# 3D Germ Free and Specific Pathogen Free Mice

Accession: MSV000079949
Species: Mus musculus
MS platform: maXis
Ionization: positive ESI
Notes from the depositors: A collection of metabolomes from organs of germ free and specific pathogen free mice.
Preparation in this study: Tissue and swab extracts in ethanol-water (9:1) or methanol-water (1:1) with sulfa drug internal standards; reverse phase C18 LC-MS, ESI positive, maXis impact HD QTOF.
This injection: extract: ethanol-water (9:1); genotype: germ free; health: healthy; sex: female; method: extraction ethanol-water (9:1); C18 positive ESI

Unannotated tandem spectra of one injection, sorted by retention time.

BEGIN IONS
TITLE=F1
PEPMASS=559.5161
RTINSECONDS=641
127.0642 17
128.0722 14
169.1061 13
195.1202 13
203.0713 12
227.1430 12
252.8977 13
284.8157 11
313.9144 13
343.8566 12
367.2006 12
371.1729 12
390.9300 11
445.2487 12
447.2812 11
472.3341 11
500.9798 11
503.2694 11
515.3196 21
517.2520 13
557.4381 18
559.5131 100
END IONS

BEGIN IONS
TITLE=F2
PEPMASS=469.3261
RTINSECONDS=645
135.0112 26
184.8928 52
237.1432 38
243.1282 34
284.8495 45
293.1318 36
298.0703 41
300.1295 32
310.3185 32
314.1647 35
329.1690 43
337.0677 28
363.8186 28
389.2381 27
413.2459 27
416.3674 38
423.3569 38
427.2227 28
427.3048 27
433.4204 46
466.3356 38
469.3260 100
END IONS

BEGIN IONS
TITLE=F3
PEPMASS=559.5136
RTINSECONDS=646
80.9569 8
135.9754 4
162.0591 4
184.8972 4
190.9383 5
221.2343 5
225.1065 4
242.2755 4
255.1588 5
265.8517 5
284.8147 5
331.1871 4
354.8639 3
358.7464 3
359.0213 3
426.0095 4
429.1746 4
501.1915 4
514.1442 3
553.1754 4
557.4333 9
559.5128 100
END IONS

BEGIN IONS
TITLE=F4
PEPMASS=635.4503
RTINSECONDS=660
176.0815 4
197.0889 4
203.1315 4
254.2915 4
267.7336 4
314.3454 4
358.2109 5
374.2674 4
410.2944 4
411.2032 5
421.0789 4
466.3112 4
482.5320 4
498.4710 5
510.5547 5
521.3068 7
521.4080 4
522.3030 6
523.3181 14
595.2335 4
633.4338 38
635.4503 100
END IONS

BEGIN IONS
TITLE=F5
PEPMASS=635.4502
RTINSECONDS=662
87.0521 8
170.1296 5
226.2547 5
254.2868 5
267.0677 5
284.8240 6
345.2607 6
409.1759 7
410.1825 7
433.3397 6
467.5320 5
475.2878 5
515.4070 6
521.1320 6
521.3053 7
522.3098 8
523.3284 17
524.3285 14
572.5110 6
592.9814 5
633.4357 30
635.4514 100
END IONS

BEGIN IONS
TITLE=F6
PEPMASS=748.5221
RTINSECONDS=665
87.0478 11
258.1594 11
264.8713 11
298.9249 12
303.2121 11
321.2540 11
340.2204 14
356.2518 11
388.2106 12
406.8771 11
467.2281 11
477.3454 12
524.3419 15
553.3822 12
554.4058 13
630.6116 12
639.2269 11
669.4754 13
688.5043 30
689.5207 18
709.3720 19
748.5283 100
END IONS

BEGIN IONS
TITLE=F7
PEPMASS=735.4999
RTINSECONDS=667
195.1011 13
209.0839 12
227.0505 10
237.0759 15
239.0605 9
239.0920 13
239.1310 11
240.0973 13
257.1006 10
265.1568 10
279.0900 13
408.2748 9
447.3366 9
569.3581 10
569.4830 10
674.4617 9
675.4815 10
681.4787 9
731.5325 17
733.4886 57
733.9962 36
735.4982 100
END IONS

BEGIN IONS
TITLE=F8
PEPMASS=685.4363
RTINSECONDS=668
110.0804 13
200.1223 12
220.9518 11
229.1460 23
279.1783 12
301.1397 12
315.2230 11
323.1638 11
329.1482 11
329.2023 11
347.2975 11
350.2823 12
365.2156 13
371.1647 16
390.3178 11
419.9857 13
449.3317 12
454.2965 11
473.2729 11
517.1218 12
597.8930 12
685.4339 100
END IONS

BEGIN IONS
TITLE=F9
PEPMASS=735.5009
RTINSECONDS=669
137.1515 9
192.0863 9
193.0841 10
221.0492 9
225.0689 9
226.8797 10
237.0778 18
239.0874 24
257.1012 12
293.1830 16
302.0026 9
335.1437 8
341.2786 8
412.9472 9
524.1292 9
531.9677 9
570.3987 11
621.3548 10
623.3793 11
673.4662 12
733.4818 27
735.5016 100
END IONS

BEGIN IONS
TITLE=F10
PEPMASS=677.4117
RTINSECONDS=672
143.0902 14
167.0631 15
284.1797 16
291.2739 15
292.2912 14
314.1762 14
353.1647 16
387.1400 14
414.8124 15
426.9733 14
449.3516 14
456.2229 15
479.1169 17
506.1651 14
516.8154 15
564.3575 15
606.3326 15
614.4902 14
653.9388 15
674.5768 15
675.4398 18
677.4108 100
END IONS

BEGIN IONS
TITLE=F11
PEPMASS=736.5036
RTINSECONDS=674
115.0848 20
227.0055 20
229.1369 21
239.0880 17
287.1760 18
325.3113 16
348.9442 17
389.1639 18
399.1841 20
436.0360 17
449.2051 16
478.3112 17
480.8492 21
531.3810 16
565.8124 18
601.0076 19
692.8591 16
733.4808 100
733.5188 16
733.9811 25
734.4868 24
736.5043 87
END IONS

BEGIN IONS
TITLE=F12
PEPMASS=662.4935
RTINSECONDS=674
87.0496 10
132.9929 9
143.0965 9
175.1401 9
206.9113 10
211.0942 9
214.1172 10
237.9483 10
265.1784 9
337.1595 9
342.2212 10
365.1382 9
387.1730 9
404.9864 9
420.3048 19
437.1975 9
449.3005 10
454.2524 9
481.8026 9
550.3665 26
659.3907 12
662.4968 100
END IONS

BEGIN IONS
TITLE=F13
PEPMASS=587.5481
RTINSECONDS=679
184.9007 10
193.0515 12
203.7999 14
206.1705 17
216.9306 11
222.9918 12
226.9501 23
268.8297 10
269.2503 12
269.8149 13
281.2440 10
283.1173 13
304.3140 12
309.1671 10
352.7899 10
366.8996 14
389.2455 11
423.0538 11
439.3164 12
448.2906 11
472.1396 11
587.5461 100
END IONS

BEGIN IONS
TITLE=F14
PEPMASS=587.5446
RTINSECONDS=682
90.9856 11
135.0086 9
184.8898 8
226.9510 12
237.1366 8
240.1552 9
246.9925 9
256.9025 9
284.8121 10
294.9890 8
300.1152 9
331.2712 9
350.9960 10
447.2849 12
475.2889 9
478.5448 9
580.1378 8
585.3829 8
585.4705 12
585.5156 15
585.5608 10
587.5428 100
END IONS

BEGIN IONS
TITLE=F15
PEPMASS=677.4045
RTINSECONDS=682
123.9466 17
125.1467 16
135.0110 18
146.0483 14
195.0672 15
200.9493 14
254.8357 14
278.1356 16
291.0724 14
297.0067 14
316.1933 14
398.0203 17
424.2032 15
428.0481 15
565.1349 16
574.9879 15
592.4887 18
674.4964 29
674.5408 14
675.4392 18
675.4870 27
677.4031 100
END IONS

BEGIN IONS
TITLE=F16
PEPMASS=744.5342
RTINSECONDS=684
176.1410 3
200.1299 3
203.1335 3
233.1852 3
251.0912 8
259.1724 3
262.1427 3
269.0999 4
305.1700 8
308.1513 9
437.2762 3
630.3956 3
632.4059 3
634.4232 3
682.4888 3
684.5114 5
685.5290 4
687.4885 3
688.5006 3
742.4464 3
742.5150 14
744.5346 100
END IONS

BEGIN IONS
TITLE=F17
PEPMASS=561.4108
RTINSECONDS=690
90.9839 13
101.0437 15
158.9649 14
172.1024 15
183.0676 12
197.9992 13
198.8784 18
218.9146 12
274.7518 14
303.8188 13
309.3284 13
310.3080 13
391.3786 13
421.1839 13
427.3091 12
445.2534 15
449.2901 14
515.3180 22
517.3158 12
559.3823 51
559.5145 100
561.4099 47
END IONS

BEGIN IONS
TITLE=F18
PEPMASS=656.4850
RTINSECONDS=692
105.0772 14
161.0595 13
163.0002 17
200.8612 13
200.9583 13
213.0141 14
216.9175 13
218.9353 16
225.0768 13
257.0052 14
264.1270 13
299.2488 14
321.2334 16
324.8849 14
402.1286 13
424.8105 13
432.2408 19
443.7491 13
544.3544 38
545.3606 23
546.3837 16
656.4832 100
END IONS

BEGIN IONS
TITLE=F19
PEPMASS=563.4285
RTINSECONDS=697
158.9663 25
172.9879 17
177.0164 15
181.1340 19
183.0626 17
184.8862 15
226.9430 15
269.0328 15
299.3014 20
310.3123 21
328.3323 26
334.9624 15
427.1703 15
451.3025 22
515.3217 25
543.8959 22
559.8665 16
560.3742 16
560.5140 41
561.3299 55
561.5257 16
563.4297 100
END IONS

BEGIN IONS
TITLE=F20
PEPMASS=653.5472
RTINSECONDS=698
76.0050 7
162.1387 8
192.1401 12
218.1217 13
220.1344 8
225.0741 9
234.1138 13
256.9132 9
258.1637 7
262.9961 8
264.1245 100
265.1379 12
268.0946 8
279.2285 8
280.1212 8
324.8997 8
335.2353 11
451.2094 8
535.3485 8
544.3655 16
544.4216 8
651.4348 7
END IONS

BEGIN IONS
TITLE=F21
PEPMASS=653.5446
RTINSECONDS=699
151.0761 12
153.1649 12
189.0574 11
192.1407 27
218.1193 12
220.9612 12
225.9113 11
226.9528 12
231.1005 11
243.9541 11
264.1257 100
266.9504 12
273.1832 12
282.1337 21
301.0332 11
314.0601 13
317.0156 13
325.3660 11
365.1519 12
434.2479 12
544.3650 14
546.3811 20
END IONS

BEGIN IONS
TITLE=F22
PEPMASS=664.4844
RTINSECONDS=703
87.0525 24
132.1057 29
206.9455 23
218.9210 33
226.9511 36
270.9763 25
278.9097 22
298.0367 23
302.8085 22
337.1963 22
367.3656 23
377.2033 26
386.9286 22
389.0939 24
405.8329 23
411.8055 22
492.0208 29
499.9097 23
617.4105 23
661.4600 100
662.4655 75
664.4875 98
END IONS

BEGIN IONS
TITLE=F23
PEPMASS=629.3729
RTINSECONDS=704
99.0856 13
156.8623 14
175.1412 14
184.9043 15
214.8376 14
216.9288 12
222.9781 12
226.9543 11
233.1752 12
263.9580 12
290.9350 14
312.9937 13
339.8593 11
352.8028 12
357.2562 11
372.1556 11
443.1434 11
560.5400 11
562.4572 13
582.5568 12
625.9314 14
629.3736 100
END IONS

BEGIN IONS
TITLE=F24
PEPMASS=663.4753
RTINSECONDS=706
158.9650 19
165.0184 18
165.0976 21
226.9503 44
233.2013 20
242.8427 19
264.1989 17
267.9406 21
280.9740 18
289.0109 23
390.9061 20
411.2515 18
427.1645 18
477.1761 18
495.2519 23
545.2390 17
551.3381 18
601.4304 17
612.4049 20
661.4606 43
661.5259 25
663.4783 100
END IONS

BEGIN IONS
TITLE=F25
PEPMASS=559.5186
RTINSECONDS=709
80.9556 27
109.0154 17
154.8841 20
158.9677 56
176.0734 18
184.9013 17
192.0398 18
204.2576 22
208.1137 20
220.9874 20
223.1172 18
238.1119 19
267.0052 18
277.2588 24
285.8171 19
312.1075 18
320.9559 18
324.8995 18
330.9903 16
360.9169 18
557.4457 27
559.5168 100
END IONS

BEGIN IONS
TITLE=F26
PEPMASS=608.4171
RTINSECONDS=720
139.1208 9
177.1192 7
193.0794 11
262.1774 10
291.0189 11
291.2664 7
307.0636 8
323.2315 10
327.3869 8
330.9284 8
371.1623 12
403.9842 8
488.0375 9
527.2694 8
539.2641 13
568.2169 10
568.9705 10
605.3796 12
605.4238 12
605.5336 11
605.5776 9
608.4160 100
END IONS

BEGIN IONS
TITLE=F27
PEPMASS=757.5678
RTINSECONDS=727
87.0551 12
90.9817 13
164.8829 13
184.0742 13
200.1274 13
218.9187 18
242.9260 12
256.1509 12
294.9613 14
299.0574 11
304.9518 11
352.9012 12
359.0219 13
403.2400 11
428.8376 13
471.3141 12
533.3284 12
570.3159 13
603.1808 12
645.4397 23
646.4423 17
757.5670 100
END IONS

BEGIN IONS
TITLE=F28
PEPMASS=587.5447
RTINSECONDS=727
81.0679 12
138.9094 13
175.9591 13
190.0963 12
193.0069 12
193.9913 12
216.9254 16
226.9493 13
234.9680 15
251.0135 12
274.0561 12
274.9156 13
305.2053 17
311.1200 17
316.1859 15
381.2388 13
448.9718 14
460.3267 12
541.4987 17
584.4111 15
585.4706 19
587.5442 100
END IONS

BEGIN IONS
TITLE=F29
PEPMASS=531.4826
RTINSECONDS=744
90.9857 27
107.9756 12
133.0893 13
200.0065 14
223.1074 13
236.0939 13
238.9522 12
242.2916 15
277.1816 17
287.1517 15
300.2943 17
381.3013 14
395.9805 14
405.2988 13
406.9613 15
448.1766 16
493.0157 13
510.9952 14
523.3864 20
529.3516 14
529.4028 26
531.4842 100
END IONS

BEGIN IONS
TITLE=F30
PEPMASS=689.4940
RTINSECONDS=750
146.0987 7
215.1599 5
216.9316 5
229.0821 6
239.0549 9
244.9443 7
256.9599 5
259.0768 7
307.8960 5
343.6609 6
464.9963 6
465.2354 10
466.2402 6
577.3698 22
578.3732 24
579.3713 6
601.0255 6
645.2922 6
686.4465 8
687.4217 6
687.4592 7
689.4948 100
END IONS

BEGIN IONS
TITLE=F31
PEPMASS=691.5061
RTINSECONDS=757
151.1166 8
161.0209 7
213.1176 7
294.9270 7
299.0309 7
329.1972 7
385.0595 7
410.0784 7
415.0001 9
423.2695 8
455.1082 7
468.2697 7
489.3582 7
537.1727 8
558.2650 7
572.8820 9
577.3668 20
578.3581 9
579.3849 12
580.3904 14
689.4913 38
691.5058 100
END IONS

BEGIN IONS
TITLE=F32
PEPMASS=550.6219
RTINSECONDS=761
177.1236 14
184.1036 13
188.2014 14
193.9827 12
218.0527 13
220.9949 13
226.9541 31
235.0438 13
239.2405 17
243.9460 13
244.9218 13
244.9965 13
265.1003 13
278.1513 13
290.8614 19
344.7626 13
435.6519 14
520.4920 13
537.6884 12
548.3506 13
548.4449 14
550.6227 100
END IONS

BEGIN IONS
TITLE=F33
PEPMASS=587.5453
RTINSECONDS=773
80.9568 13
107.9728 12
120.9964 12
123.9417 12
158.9773 13
175.0423 12
177.0229 14
177.1631 11
204.0715 12
216.9216 14
218.9200 19
231.0653 12
247.1979 12
267.2015 11
286.0537 18
460.3470 13
470.8297 11
529.3499 13
545.3439 13
585.3856 12
585.4423 14
587.5443 100
END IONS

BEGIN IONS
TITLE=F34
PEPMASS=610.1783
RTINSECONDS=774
82.9575 21
115.9406 20
149.0495 28
165.0865 19
169.0508 27
221.0847 44
239.0962 55
266.9966 25
281.0536 22
285.0108 63
286.0059 49
293.9983 20
299.0596 59
318.0112 19
349.2275 26
355.0666 100
357.0695 35
358.0607 21
417.0260 23
419.0082 21
419.9883 25
489.0490 24
END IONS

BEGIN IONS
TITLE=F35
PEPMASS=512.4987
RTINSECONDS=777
107.9750 28
134.0189 27
176.0348 28
212.2355 28
216.9214 53
229.2343 35
242.0489 32
255.2248 28
256.2616 100
270.9572 36
274.2688 34
283.2681 45
284.2606 28
284.2874 28
287.8782 34
310.9608 29
327.2260 27
354.8741 27
380.9809 32
404.9724 28
469.5227 30
509.3087 33
END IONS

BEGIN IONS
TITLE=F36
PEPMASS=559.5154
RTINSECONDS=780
107.9715 24
158.9706 20
176.0648 21
216.9213 36
226.9530 55
234.1950 18
237.1183 20
251.9374 18
330.8626 20
331.1447 21
345.1956 23
352.8905 18
388.8532 17
415.3532 19
420.2494 21
420.9995 19
422.8982 17
435.0062 20
513.4743 18
531.4073 19
556.4452 18
559.5142 100
END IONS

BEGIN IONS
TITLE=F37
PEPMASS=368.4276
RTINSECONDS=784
83.0963 9
85.1105 7
119.0945 9
126.1594 4
133.0905 7
149.1042 8
167.1024 6
183.0285 3
184.2082 6
186.0799 6
189.1237 6
215.1414 8
223.2609 6
303.1871 5
324.3289 20
325.3312 11
333.2780 9
345.1211 6
349.1989 5
351.1779 7
366.2442 5
368.4262 100
END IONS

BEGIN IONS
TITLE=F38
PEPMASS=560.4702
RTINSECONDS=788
132.9934 78
181.1257 86
203.0490 68
232.9733 100
273.1760 95
274.1889 78
333.2034 78
387.2684 89
388.2113 72
415.3625 72
417.3053 74
426.3648 86
442.3182 72
457.2842 88
461.2332 89
495.2487 63
495.3328 80
499.4069 69
513.2640 82
515.4371 80
516.3129 66
544.3124 68
END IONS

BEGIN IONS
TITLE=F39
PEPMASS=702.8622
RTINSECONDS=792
158.9676 7
174.0665 6
186.1330 5
200.1279 5
226.9542 100
227.9560 8
234.1773 6
242.9270 5
248.9370 6
264.1446 5
294.9372 9
297.0282 5
350.1670 6
362.9267 15
364.0427 5
365.0104 6
365.2231 5
430.8464 5
430.9152 10
538.3922 7
669.9196 5
676.0615 5
END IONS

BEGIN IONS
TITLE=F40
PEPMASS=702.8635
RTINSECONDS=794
131.9868 8
158.9669 31
186.7732 8
190.0985 7
208.9518 7
222.9538 7
226.9550 100
242.8435 7
294.9393 18
306.9003 7
306.9699 8
324.8887 7
342.9181 8
359.1591 9
362.3154 7
362.9217 15
413.1941 7
430.9130 19
442.5066 8
462.8657 7
498.9053 8
669.9200 7
END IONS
